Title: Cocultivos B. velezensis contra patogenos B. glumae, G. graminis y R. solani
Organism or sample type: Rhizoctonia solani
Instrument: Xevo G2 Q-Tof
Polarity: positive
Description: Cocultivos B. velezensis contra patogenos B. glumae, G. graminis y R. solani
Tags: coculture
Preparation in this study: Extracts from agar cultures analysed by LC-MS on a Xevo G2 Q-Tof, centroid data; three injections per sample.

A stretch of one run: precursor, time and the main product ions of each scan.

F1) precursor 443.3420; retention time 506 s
dominant (> 60 %): 443.3468
minor (5–25 %): 132.0826; 174.1345
trace (≤ 5 %): 83.0474; 98.1060; 113.0309; 133.9820; 142.0912; 149.0710; 181.0564; 194.0877; 198.0990; 210.2259; 231.0012; 233.8684; 261.8923; 304.8535; 323.2000; 326.9886; 332.0390; 345.8159; 347.8223; 348.8160; 349.8211; 379.3030; 385.8380; 386.2639; 401.1871; 411.1262

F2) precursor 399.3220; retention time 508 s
dominant (> 60 %): 399.3233
minor (5–25 %): 82.0695; 184.0791; 217.1723; 264.2722; 320.8677; 371.2437
trace (≤ 5 %): 81.0718; 86.1002; 91.0651; 109.1036; 129.0615; 133.1086; 135.0140; 146.1052; 166.1796; 175.8920; 222.2300; 252.2508; 299.8350; 327.0035; 342.4210; 351.1737; 371.2646

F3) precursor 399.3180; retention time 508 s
dominant (> 60 %): 399.3171
minor (5–25 %): 81.0755; 84.0823; 86.1011; 95.0880; 104.0852; 125.0025; 125.0289; 135.1269; 184.0852; 264.2744; 304.3119; 385.2361
trace (≤ 5 %): 71.0737; 79.0609; 83.0964; 104.1119; 116.0551; 127.0214; 177.1306; 189.0610; 212.1490; 217.1082; 261.1000; 318.8716; 334.9563; 341.1273; 361.2746

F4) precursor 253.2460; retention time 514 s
dominant (> 60 %): 98.0639
minor (5–25 %): 89.0399; 98.1061; 99.0630; 99.8684; 118.0628; 146.0699; 170.1071; 200.9191; 210.2225; 218.9262
trace (≤ 5 %): 151.9221; 227.1428

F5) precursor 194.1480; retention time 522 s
dominant (> 60 %): 130.0704; 143.0780; 144.0851; 156.0847; 158.1007; 184.1165
major (25–60 %): 115.0577; 117.0627; 131.0802; 142.0694; 170.1005; 172.1187
minor (5–25 %): 89.0442; 91.0593; 103.0568; 107.0484; 118.0707; 120.9427; 129.0722; 131.0635; 132.0849; 138.9575; 145.0819; 149.0782; 150.0840; 154.0694; 155.0806; 157.0942; 159.1056; 163.0952; 168.0819; 171.1113; 173.1242; 183.1082; 185.1255; 186.1281

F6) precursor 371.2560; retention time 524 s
dominant (> 60 %): 355.2253
major (25–60 %): 356.2321
minor (5–25 %): 339.1943; 340.2034; 341.2065; 357.2358; 371.2549
trace (≤ 5 %): 157.0865; 158.1017; 186.1173; 250.9727; 267.0045; 342.2144

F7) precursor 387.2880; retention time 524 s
dominant (> 60 %): 199.1414; 214.1666; 355.2239; 356.2299; 357.2390; 371.2560
major (25–60 %): 198.1341; 200.1442; 341.2119; 342.2162; 358.2458; 372.2605; 387.2933
minor (5–25 %): 157.0928; 184.1166; 215.1686; 313.1693; 315.1931; 329.2097; 331.2209; 339.2023; 340.1997; 343.2199; 373.2621; 374.2604
trace (≤ 5 %): 119.0988; 146.1003; 169.1111; 185.1217; 288.8616; 289.1836; 300.1660; 326.1706; 355.2720; 355.3415; 371.1006

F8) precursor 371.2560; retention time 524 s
dominant (> 60 %): 355.2238
major (25–60 %): 356.2310
minor (5–25 %): 339.1926; 340.2017; 341.2081; 357.2371; 371.2574
trace (≤ 5 %): 221.8793; 325.1797; 326.1874; 342.2124

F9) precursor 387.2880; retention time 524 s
dominant (> 60 %): 199.1401; 355.2225; 356.2337; 357.2410; 371.2559
major (25–60 %): 198.1337; 214.1651; 372.2588; 387.2885
minor (5–25 %): 157.0927; 158.1025; 184.1159; 200.1476; 215.1691; 315.1914; 329.2092; 339.1927; 340.2086; 341.2108; 342.2173; 343.2210; 358.2463; 359.2480
trace (≤ 5 %): 156.0916; 172.0968; 183.1070; 248.1482; 269.8577; 287.8581; 301.1731; 303.1950; 323.2229; 326.1896; 330.2205; 332.9813; 373.2702

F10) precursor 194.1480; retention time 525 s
dominant (> 60 %): 117.0620; 130.0700; 143.0783; 144.0847; 158.1012; 184.1184
major (25–60 %): 115.0589; 131.0773; 156.0858; 157.0939; 170.1013; 172.1172; 185.1222
minor (5–25 %): 89.0428; 90.0494; 91.0584; 106.0667; 116.0645; 118.0670; 127.0570; 128.0689; 129.0711; 132.0831; 141.0736; 142.0729; 145.0910; 149.0754; 150.0850; 154.0717; 159.1075; 168.0846; 169.0883; 171.1056; 173.1196; 182.1026; 186.1320

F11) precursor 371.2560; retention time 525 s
dominant (> 60 %): 355.2253
major (25–60 %): 356.2317
minor (5–25 %): 339.1943; 340.2018; 341.2068; 357.2351; 371.2557
trace (≤ 5 %): 198.1340; 267.0042; 326.1815

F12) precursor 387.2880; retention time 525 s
dominant (> 60 %): 199.1415; 355.2259; 356.2335; 357.2398; 371.2586
major (25–60 %): 198.1328; 214.1651; 372.2642; 387.2881
minor (5–25 %): 184.1173; 200.1458; 215.1680; 315.1942; 329.2076; 340.2062; 341.2112; 342.2172; 358.2458
trace (≤ 5 %): 158.1019; 171.1067; 172.1183; 185.1192; 186.1058; 316.1994; 319.1350; 330.2101; 343.2126; 344.2279; 356.8739; 359.2487; 370.2475; 373.2607; 373.2795

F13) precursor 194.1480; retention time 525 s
dominant (> 60 %): 117.0623; 130.0701; 143.0777; 144.0843; 158.1019; 184.1178
major (25–60 %): 115.0577; 131.0771; 156.0857; 157.0936; 170.1010; 185.1257
minor (5–25 %): 89.0416; 90.0499; 91.0595; 103.0612; 116.0619; 118.0688; 127.0592; 128.0634; 129.0718; 132.0850; 136.0699; 137.0800; 138.9547; 141.0752; 142.0724; 145.0942; 149.0793; 154.0711; 159.1054; 163.0950; 168.0867; 171.1079; 172.1162; 182.1033

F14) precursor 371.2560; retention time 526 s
dominant (> 60 %): 355.2259
major (25–60 %): 356.2307
minor (5–25 %): 339.1916; 340.2018; 341.2068; 357.2362; 371.2570
trace (≤ 5 %): 198.1320; 325.1718; 342.2125

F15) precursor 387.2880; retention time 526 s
dominant (> 60 %): 199.1411; 355.2260; 356.2319; 357.2397; 371.2595
major (25–60 %): 198.1338; 214.1660; 372.2611
minor (5–25 %): 184.1167; 200.1452; 215.1726; 315.1893; 329.2099; 340.1998; 341.2083; 342.2170; 343.2229; 358.2413; 373.2620; 387.2845
trace (≤ 5 %): 157.0924; 158.1028; 185.1234; 258.8947; 289.1751; 316.2131; 327.1868; 339.2014; 341.3071

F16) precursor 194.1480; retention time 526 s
dominant (> 60 %): 117.0620; 130.0699; 143.0776; 144.0841; 158.1011; 184.1171
major (25–60 %): 115.0579; 131.0759; 156.0854; 157.0910; 170.1007
minor (5–25 %): 89.0437; 103.0594; 116.0642; 118.0671; 127.0594; 128.0630; 129.0624; 129.0772; 132.0859; 141.0759; 142.0707; 145.0883; 149.0788; 150.0829; 154.0686; 159.1046; 163.0916; 167.0782; 168.0863; 169.0946; 171.1088; 172.1168; 182.1021; 185.1245; 186.1298

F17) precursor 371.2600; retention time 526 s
dominant (> 60 %): 355.2244
major (25–60 %): 356.2308
minor (5–25 %): 339.1945; 340.2002; 341.2056; 357.2350; 371.2581
trace (≤ 5 %): 326.1852; 342.2099

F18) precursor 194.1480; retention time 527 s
dominant (> 60 %): 117.0629; 130.0700; 143.0780; 144.0855; 158.1016; 184.1176
major (25–60 %): 115.0587; 131.0775; 156.0844; 157.0950; 170.1006; 185.1237
minor (5–25 %): 89.0419; 90.0501; 91.0565; 103.0576; 116.0617; 118.0697; 127.0588; 128.0650; 129.0595; 132.0848; 142.0682; 145.0874; 149.0748; 155.0765; 159.1062; 164.1022; 168.0859; 169.0966; 171.1070; 172.1158; 173.1227; 182.1004; 183.1074; 186.1361

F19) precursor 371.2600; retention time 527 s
dominant (> 60 %): 355.2260
major (25–60 %): 356.2303
minor (5–25 %): 339.1925; 340.2018; 341.2079; 357.2339
trace (≤ 5 %): 342.2069

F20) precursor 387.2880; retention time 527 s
dominant (> 60 %): 199.1409; 355.2241; 356.2310; 357.2406; 371.2574
major (25–60 %): 198.1337; 214.1654; 372.2617; 387.2878
minor (5–25 %): 158.1002; 184.1172; 200.1442; 215.1689; 315.1944; 329.2079; 339.1954; 340.2023; 341.2104; 342.2148; 358.2452
trace (≤ 5 %): 157.0926; 171.1118; 172.1159; 185.1208; 327.1981; 331.2269; 344.2338

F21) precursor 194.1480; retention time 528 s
dominant (> 60 %): 117.0618; 130.0692; 143.0775; 144.0851; 158.1004; 184.1174
major (25–60 %): 115.0576; 131.0772; 156.0855; 157.0935; 170.1006; 185.1240
minor (5–25 %): 89.0425; 90.0496; 91.0576; 103.0609; 116.0637; 118.0720; 127.0576; 128.0640; 129.0702; 132.0842; 141.0742; 142.0707; 145.0892; 155.0831; 159.1047; 163.0950; 168.0864; 171.1083; 172.1180; 182.1006; 186.1302
trace (≤ 5 %): 137.0764; 154.0699; 164.0995

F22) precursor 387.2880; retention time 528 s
dominant (> 60 %): 199.1411; 355.2245; 356.2306; 357.2391; 371.2574
major (25–60 %): 198.1335; 214.1663; 372.2638
minor (5–25 %): 184.1181; 200.1445; 215.1661; 315.1930; 329.2086; 341.2081; 342.2168; 343.2216; 358.2429; 373.2650; 387.2888
trace (≤ 5 %): 157.0944; 158.0877; 158.1042; 171.1094; 185.1184; 289.1779; 330.2083; 331.2274; 340.1933

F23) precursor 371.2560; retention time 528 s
dominant (> 60 %): 355.2253
major (25–60 %): 356.2310
minor (5–25 %): 339.1961; 340.2029; 341.2093; 357.2383; 371.2549
trace (≤ 5 %): 342.2147

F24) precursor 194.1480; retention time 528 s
dominant (> 60 %): 130.0701; 143.0774; 144.0846; 158.1016; 184.1173
major (25–60 %): 115.0585; 117.0618; 131.0759; 156.0861; 157.0934; 170.1015; 185.1250
minor (5–25 %): 89.0414; 90.0494; 91.0580; 103.0591; 116.0633; 118.0671; 127.0587; 128.0641; 129.0745; 132.0848; 141.0697; 142.0703; 145.0910; 149.0771; 150.0848; 151.0904; 154.0696; 163.0932; 164.1026; 168.0862; 169.0920; 171.1083; 172.1183; 182.1034

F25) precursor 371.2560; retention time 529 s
dominant (> 60 %): 355.2255
major (25–60 %): 356.2315
minor (5–25 %): 339.1917; 340.2000; 341.2076; 357.2368; 371.2548
trace (≤ 5 %): 184.1168; 342.2169

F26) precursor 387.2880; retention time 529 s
dominant (> 60 %): 199.1415; 355.2249; 356.2305; 357.2403; 371.2578
major (25–60 %): 198.1335; 214.1662; 341.2119; 372.2597; 387.2876
minor (5–25 %): 157.0923; 158.1011; 184.1177; 200.1454; 215.1689; 315.1921; 329.2119; 340.2020; 342.2149; 343.2265; 358.2420
trace (≤ 5 %): 171.1074; 289.1872; 291.0705; 326.1884; 327.1891; 330.2116; 331.2265; 339.1962; 359.2512; 373.2648

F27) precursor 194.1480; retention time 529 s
dominant (> 60 %): 130.0702; 143.0771; 144.0853; 158.1011; 184.1179
major (25–60 %): 115.0564; 117.0622; 131.0772; 156.0857; 157.0922; 170.1021; 185.1232
minor (5–25 %): 89.0413; 91.0581; 103.0540; 116.0636; 118.0694; 128.0625; 129.0704; 132.0837; 136.0692; 137.0756; 141.0766; 142.0710; 145.0882; 149.0789; 154.0647; 159.1033; 163.0938; 168.0857; 169.0895; 171.1071; 172.1173; 182.1011; 183.1098; 186.1274

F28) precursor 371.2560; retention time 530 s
dominant (> 60 %): 355.2249
major (25–60 %): 356.2317
minor (5–25 %): 339.1887; 340.1996; 341.2102; 357.2344; 371.2575
trace (≤ 5 %): 157.0958

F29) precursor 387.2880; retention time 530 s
dominant (> 60 %): 199.1415; 355.2239; 356.2310; 357.2397; 371.2581
major (25–60 %): 198.1337; 214.1660; 372.2618; 387.2897
minor (5–25 %): 184.1175; 200.1456; 340.2061; 341.2107; 342.2137; 343.2184; 358.2446
trace (≤ 5 %): 157.0950; 158.1055; 169.1089; 171.1065; 215.1709; 308.9403; 315.1883; 316.1996; 327.2000; 329.2130; 330.2106; 331.2131; 339.1964; 373.2706

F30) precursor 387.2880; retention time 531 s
dominant (> 60 %): 199.1405; 355.2253; 356.2299; 357.2398; 371.2577
major (25–60 %): 198.1327; 214.1647; 358.2450; 372.2578; 387.2878
minor (5–25 %): 172.1138; 184.1158; 189.0842; 200.1449; 315.1951; 327.1901; 341.2072; 342.2110; 343.2203; 373.2717
trace (≤ 5 %): 111.0859; 131.0916; 143.0777; 158.1031; 185.1181; 201.1439; 287.8625; 289.1772; 290.1987; 300.1686; 316.2007; 329.1798; 329.2060; 330.2102; 340.2091; 359.2404
